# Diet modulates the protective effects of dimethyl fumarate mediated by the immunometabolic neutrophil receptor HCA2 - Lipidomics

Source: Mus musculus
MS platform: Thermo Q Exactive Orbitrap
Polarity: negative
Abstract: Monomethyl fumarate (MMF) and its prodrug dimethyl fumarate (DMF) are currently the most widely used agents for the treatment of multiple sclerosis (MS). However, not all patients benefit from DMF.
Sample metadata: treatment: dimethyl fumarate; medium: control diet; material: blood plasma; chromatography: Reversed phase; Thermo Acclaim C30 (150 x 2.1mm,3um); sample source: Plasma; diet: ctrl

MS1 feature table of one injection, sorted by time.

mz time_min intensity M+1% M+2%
1168.514 9.97 1.4e5 - -
1069.557 9.97 1.2e5 - -
816.518 10.03 4.4e5 46 -
916.534 10.03 2.5e5 - -
939.539 10.03 1.2e5 - -
1074.510 10.03 9.7e4 - -
918.548 10.03 7.9e4 - -
774.547 10.07 4.5e5 - -
762.567 10.07 3.9e5 49 -
726.546 10.07 3.0e5 43 -
1152.516 10.07 1.2e5 - -
702.546 10.07 9.4e4 - -
948.557 10.12 7.0e5 56 -
1588.159 10.12 4.5e5 92 -
1016.543 10.12 4.4e5 52 -
1584.164 10.12 4.0e5 98 -
1656.148 10.12 2.9e5 - -
1720.150 10.12 2.5e5 - -
1084.529 10.12 2.4e5 - -
790.541 10.12 1.9e5 61 -
1668.150 10.12 1.8e5 93 -
1654.161 10.12 1.7e5 - -
1596.158 10.12 1.5e5 87 65
860.605 10.12 1.5e5 - -
1224.501 10.12 1.4e5 53 -
833.565 10.12 1.3e5 81 -
1022.548 10.12 1.3e5 - -
1665.152 10.12 1.2e5 77 -
1857.119 10.12 1.2e5 - -
1790.120 10.12 1.1e5 - -
826.598 10.12 1.1e5 - -
1642.128 10.12 9.7e4 - -
974.573 10.17 6.3e5 - -
779.581 10.17 4.7e5 - -
1088.527 10.17 4.6e5 - -
990.568 10.17 4.1e5 - -
910.580 10.17 3.1e5 - -
806.541 10.17 2.8e5 - -
1156.515 10.17 2.6e5 - -
1679.176 10.17 2.5e5 - -
1626.171 10.17 2.4e5 111 -
1792.117 10.17 2.0e5 - -
1694.161 10.17 1.8e5 - -
1747.159 10.17 1.8e5 95 -
1601.162 10.17 1.7e5 - -
1059.560 10.17 1.5e5 - -
1762.149 10.17 1.5e5 - -
1736.127 10.17 1.4e5 103 -
1814.144 10.17 1.1e5 - -
1804.118 10.17 1.1e5 - -
1010.512 10.17 1.0e5 - -
1743.170 10.17 9.0e4 - -
1830.134 10.17 8.5e4 128 -
774.534 10.23 5.4e5 35 -
293.176 10.23 4.5e5 - -
619.331 10.23 3.8e5 - -
1521.127 10.23 3.7e5 - -
808.550 10.23 3.3e5 45 -
678.345 10.23 2.8e5 - -
782.572 10.23 2.7e5 41 -
1786.145 10.23 2.0e5 99 -
992.577 10.23 1.3e5 - -
1800.136 10.23 9.2e4 93 -
1650.177 10.29 7.0e5 93 -
678.380 10.29 5.6e5 45 -
895.581 10.29 4.4e5 - -
1662.167 10.29 4.0e5 - -
1718.163 10.29 3.6e5 89 -
866.501 10.29 3.5e5 50 -
1674.190 10.29 2.6e5 - -
1637.156 10.29 2.4e5 - -
1676.186 10.29 2.4e5 - -
1648.179 10.29 2.0e5 - -
1860.113 10.29 1.3e5 - -
1721.159 10.35 6.5e5 - -
868.564 10.35 6.4e5 67 -
1689.190 10.35 4.7e5 61 36
1677.181 10.35 4.3e5 80 -
960.594 10.35 3.6e5 - -
936.549 10.35 2.7e5 - -
1704.144 10.35 2.4e5 - -
1789.138 10.35 2.3e5 - -
877.647 10.35 2.0e5 - -
1756.178 10.35 2.0e5 105 70
907.625 10.35 1.9e5 - -
1858.118 10.35 1.8e5 - -
1926.100 10.35 1.7e5 - -
1772.138 10.35 1.7e5 73 -
1512.121 10.41 7.1e5 - -
911.566 10.41 6.9e5 62 -
728.561 10.41 6.9e5 46 -
864.613 10.41 6.2e5 57 -
1749.130 10.41 5.4e5 - -
773.535 10.41 5.2e5 - -
955.554 10.41 4.5e5 - -
792.576 10.41 4.2e5 - -
1622.176 10.41 3.9e5 121 53
802.617 10.41 1.4e5 - -
1774.143 10.47 6.7e5 95 41
2372.726 10.47 5.3e5 - -
892.536 10.47 4.4e5 - -
2472.751 10.47 4.3e5 - -
2439.702 10.47 3.3e5 - -
1842.127 10.47 2.4e5 116 -
1577.147 10.47 1.8e5 - -
728.524 10.54 6.0e5 - -
2366.697 10.54 5.5e5 67 -
1584.120 10.54 4.8e5 - -
1535.177 10.54 4.1e5 97 -
2465.716 10.54 4.0e5 159 109
1674.112 10.54 3.8e5 - -
1548.158 10.54 2.9e5 - -
2534.714 10.54 2.8e5 78 -
1603.170 10.54 2.3e5 64 -
2437.717 10.54 1.0e5 - -
745.504 10.59 5.7e5 48 -
2528.684 10.59 4.7e5 - -
821.565 10.59 4.4e5 - -
886.581 10.59 4.1e5 - -
796.545 10.59 4.1e5 37 -
1554.123 10.59 3.4e5 109 64
1647.149 10.59 3.2e5 - -
1578.165 10.59 3.0e5 - -
934.534 10.59 1.6e5 - -
1562.131 10.59 1.4e5 125 -
918.556 10.59 1.0e5 - -
750.544 10.66 5.4e5 - -
1768.115 10.66 5.2e5 121 59
1008.540 10.66 5.0e5 71 -
2417.722 10.66 3.7e5 135 -
2463.704 10.66 2.3e5 - -
2530.690 10.66 1.9e5 - -
1646.153 10.66 1.8e5 - -
812.542 10.66 1.8e5 - -
862.535 10.66 1.3e5 - -
2441.720 10.71 5.2e5 - -
2443.726 10.71 4.9e5 - -
844.606 10.71 4.3e5 - -
1727.144 10.71 3.7e5 - -
2509.702 10.71 2.3e5 142 -
1794.133 10.71 1.7e5 - -
2400.748 10.76 6.4e5 - -
1750.144 10.76 5.5e5 - -
2468.737 10.76 3.8e5 68 -
2560.725 10.76 3.7e5 76 -
1689.187 10.76 3.7e5 - -
808.551 10.76 2.6e5 62 -
858.525 10.76 2.4e5 - -
2409.711 10.76 1.3e5 210 -
871.577 10.82 6.5e5 - -
1000.520 10.82 5.2e5 43 36
1610.137 10.82 4.3e5 - -
1810.114 10.82 2.7e5 - -
896.602 10.82 2.4e5 - -
2488.778 10.82 2.3e5 - -
1747.191 10.82 2.0e5 - -
795.518 10.87 4.4e5 69 -
1678.203 10.87 4.1e5 123 -
700.528 10.87 3.8e5 38 -
274.981 10.87 3.5e5 - -
2517.754 10.87 3.3e5 - -
1654.156 10.87 2.9e5 137 107
1681.175 10.87 2.5e5 - -
274.869 10.87 2.5e5 - -
984.554 10.87 2.2e5 - -
2464.745 10.87 2.0e5 - -
723.498 10.87 1.3e5 - -
282.534 10.87 9.6e4 - -
936.597 10.93 5.7e5 46 -
875.569 10.93 3.5e5 - -
821.588 10.93 2.1e5 - -
948.596 10.99 5.2e5 69 -
2586.745 10.99 2.4e5 82 -
1776.158 11.05 5.6e5 92 71
2453.778 11.05 4.7e5 - -
2562.739 11.05 3.2e5 - -
840.606 11.05 2.6e5 - -
859.620 11.09 4.8e5 - -
793.620 11.09 3.7e5 - -
1764.114 11.09 3.5e5 - -
792.579 11.09 3.1e5 - -
1747.145 11.09 1.2e5 - -
976.526 11.13 6.7e5 44 50
267.092 11.13 5.8e5 - -
1762.113 11.13 5.1e5 - -
266.869 11.13 4.9e5 61 -
1615.961 11.13 4.8e5 - -
1616.407 11.13 4.6e5 - -
1660.206 11.13 4.3e5 93 34
2376.753 11.13 3.6e5 101 -
404.298 11.13 2.7e5 - -
279.232 11.13 2.6e5 - -
990.539 11.13 2.5e5 - -
404.047 11.13 2.4e5 - -
266.972 11.13 2.1e5 - -
2415.781 11.13 2.1e5 137 -
267.314 11.13 1.1e5 - -
830.464 11.18 7.1e5 - -
438.098 11.18 6.6e5 - -
1606.154 11.18 6.1e5 88 61
